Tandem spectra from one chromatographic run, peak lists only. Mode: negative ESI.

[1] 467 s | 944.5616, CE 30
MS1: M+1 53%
mass	Rel. Int.
477.276	3.88
283.995	3.76
273.540	3.84
246.399	3.50
141.017	100.00

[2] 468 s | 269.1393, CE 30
mass	Rel. Int.
192.771	100.00

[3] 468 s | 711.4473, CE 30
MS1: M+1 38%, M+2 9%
mass	Rel. Int.
353.036	100.00
228.042	55.37
180.083	44.95
148.820	55.08
141.088	49.78
87.009	79.88

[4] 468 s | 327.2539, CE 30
mass	Rel. Int.
327.258	100.00
309.245	30.59
165.125	14.06
59.014	40.43

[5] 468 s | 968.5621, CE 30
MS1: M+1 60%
mass	Rel. Int.
613.305	18.05
463.890	17.52
141.016	100.00
106.033	18.47

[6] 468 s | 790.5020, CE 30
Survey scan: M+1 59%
mass	Rel. Int.
790.506	36.25
506.291	8.50
364.314	4.80
305.243	13.79
304.238	23.25
303.234	19.76
302.219	9.14
301.257	9.20
301.217	100.00
281.249	67.14
278.222	12.05
277.218	23.73
257.227	24.61
168.008	4.82

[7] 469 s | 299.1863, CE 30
mass	Rel. Int.
299.189	100.00
122.879	26.32
113.061	38.75
87.009	50.98
60.021	24.21
59.014	70.51

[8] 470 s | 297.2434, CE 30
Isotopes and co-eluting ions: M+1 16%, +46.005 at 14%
mass	Rel. Int.
297.281	20.43
297.244	100.00
297.205	6.17
297.174	7.62

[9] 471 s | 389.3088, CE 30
mass	Rel. Int.
202.054	6.65
82.061	6.15
59.014	100.00
57.035	7.75

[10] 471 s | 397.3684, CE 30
mass	Rel. Int.
397.373	100.00
351.362	10.00
348.400	11.55
345.008	10.93
133.159	11.68
100.988	10.55
59.014	20.21

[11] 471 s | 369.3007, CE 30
mass	Rel. Int.
359.814	41.46
255.320	44.63
168.170	37.86
115.118	33.45
87.009	61.20
59.014	100.00

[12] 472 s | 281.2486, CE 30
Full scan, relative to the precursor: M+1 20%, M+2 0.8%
mass	Rel. Int.
281.249	100.00
237.186	0.70

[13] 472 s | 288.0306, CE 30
mass	Rel. Int.
272.288	2.43
228.981	3.86
227.973	15.84
203.972	10.86
185.963	4.65
184.090	2.07
120.889	2.19
102.891	2.09
87.009	2.89
65.029	2.36
59.014	100.00

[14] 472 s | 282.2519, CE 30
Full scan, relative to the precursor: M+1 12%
mass	Rel. Int.
282.252	100.00
189.630	6.24
132.044	5.74
64.522	5.09

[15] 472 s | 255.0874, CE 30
mass	Rel. Int.
255.089	100.00
147.846	91.02

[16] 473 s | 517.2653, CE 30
mass	Rel. Int.
397.688	33.11
239.822	31.59
145.051	46.36
59.014	100.00
58.893	28.56
57.035	33.69

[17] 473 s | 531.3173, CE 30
mass	Rel. Int.
454.696	37.99
129.055	40.26
118.121	44.85
62.901	36.60
59.014	100.00

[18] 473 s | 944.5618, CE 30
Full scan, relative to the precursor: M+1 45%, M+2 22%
mass	Rel. Int.
284.899	2.69
279.234	7.28
141.017	100.00

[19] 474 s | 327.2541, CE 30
mass	Rel. Int.
327.256	100.00
181.783	19.78
173.120	18.43
113.061	18.92
99.045	17.69
87.009	24.43
66.019	19.19
59.014	45.21

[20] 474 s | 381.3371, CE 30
mass	Rel. Int.
381.340	100.00
341.866	9.72
164.058	9.52

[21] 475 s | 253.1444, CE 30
mass	Rel. Int.
209.154	100.00

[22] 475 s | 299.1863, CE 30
mass	Rel. Int.
299.189	100.00
87.009	84.47
59.014	97.50
57.034	48.72

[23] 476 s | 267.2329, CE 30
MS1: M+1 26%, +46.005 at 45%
mass	Rel. Int.
267.233	100.00
104.032	4.81

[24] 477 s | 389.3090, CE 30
mass	Rel. Int.
281.367	6.10
274.674	7.54
59.014	100.00

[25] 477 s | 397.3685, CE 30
mass	Rel. Int.
351.366	100.00
344.738	89.69
273.057	78.66
214.915	75.11

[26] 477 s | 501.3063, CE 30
mass	Rel. Int.
456.000	33.62
223.239	36.57
160.183	31.84
147.010	34.23
127.139	36.18
97.066	35.60
87.009	35.55
59.014	100.00

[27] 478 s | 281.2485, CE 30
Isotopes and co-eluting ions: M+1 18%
mass	Rel. Int.
281.249	100.00
237.186	0.63

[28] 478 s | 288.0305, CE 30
mass	Rel. Int.
228.979	2.70
228.005	2.70
227.974	15.94
203.974	14.05
185.962	4.42
61.999	2.02
60.017	2.37
59.014	100.00

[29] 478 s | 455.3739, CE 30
mass	Rel. Int.
443.020	44.17
340.805	42.80
189.954	41.67
75.009	57.08
59.014	100.00

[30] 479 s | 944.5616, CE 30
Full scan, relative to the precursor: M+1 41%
mass	Rel. Int.
681.554	5.24
677.617	5.21
301.220	5.69
141.017	100.00

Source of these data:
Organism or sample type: Caenorhabditis elegans
MS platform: Thermo Orbitrap ID-X Tribrid
Preparation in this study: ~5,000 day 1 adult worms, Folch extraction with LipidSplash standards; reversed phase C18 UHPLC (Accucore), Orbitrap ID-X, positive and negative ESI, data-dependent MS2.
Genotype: wild type
Medium: NGM plates with OP50, 51 mM NaCl
Material: whole worms (day 1 adults)
Time: day 1 adult
Method: negative mode lipidomics, C18
Study: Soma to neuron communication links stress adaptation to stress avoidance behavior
